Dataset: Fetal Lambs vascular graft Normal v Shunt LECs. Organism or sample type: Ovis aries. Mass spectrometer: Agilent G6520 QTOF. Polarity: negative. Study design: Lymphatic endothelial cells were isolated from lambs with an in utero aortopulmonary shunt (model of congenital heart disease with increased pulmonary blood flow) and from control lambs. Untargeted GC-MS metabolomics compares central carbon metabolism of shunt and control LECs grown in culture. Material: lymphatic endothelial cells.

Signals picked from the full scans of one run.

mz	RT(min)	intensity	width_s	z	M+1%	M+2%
866.005	13.89	2.7e3	120	-	-	-
201.024	13.91	2.6e3	12	-	-	-
188.939	13.94	3.6e3	48	-	-	-
968.002	13.98	4.4e3	113	-	-	-
207.003	14.08	3.7e3	18	-	-	-
192.995	14.09	3.7e3	114	-	-	-
221.011	14.13	6.7e3	33	-	-	-
255.233	14.33	6.1e3	703	-	-	-
221.013	14.68	7.0e3	23	-	-	-
201.025	14.79	3.1e3	104	-	-	-
232.924	14.89	3.6e3	98	-	-	-
249.013	14.96	4.9e3	71	-	-	-
263.037	14.98	2.7e3	6	-	-	-
249.012	15.06	3.9e3	6	-	-	-
279.232	15.14	3.6e3	702	-	-	-
172.958	15.16	8.8e3	116	-	-	-
263.035	15.21	2.5e3	88	-	-	-
280.096	15.28	3.0e3	11	-	-	-
136.937	15.31	2.6e3	98	-	-	-
955.970	15.41	6.2e3	275	-	-	-
207.067	15.41	3.3e3	139	-	-	-
154.947	15.54	7.6e3	122	-	-	-
263.036	15.58	2.9e3	25	-	-	-
194.910	15.58	2.7e3	13	-	-	-
957.969	15.71	2.4e3	124	-	-	-
173.008	15.73	9.8e3	8	-	-	-
983.995	15.81	3.3e3	568	-	-	-
139.001	15.86	1.1e4	16	1	9	-
73.030	15.89	6.2e3	17	-	-	-
117.019	15.93	5.0e4	17	1	6	-
236.990	15.94	4.4e3	23	-	-	-
172.964	15.94	3.5e3	9	-	-	-
159.011	15.96	2.6e3	10	-	-	-
289.016	15.98	8.4e3	10	1	12	-
273.022	15.98	3.7e3	11	-	-	-
136.985	15.98	3.6e3	15	-	-	-
133.014	15.99	1.8e5	15	1	5	1
115.004	15.99	5.1e4	15	1	6	-
71.014	15.99	1.1e4	14	1	4	-
154.994	15.99	7.9e3	14	-	-	-
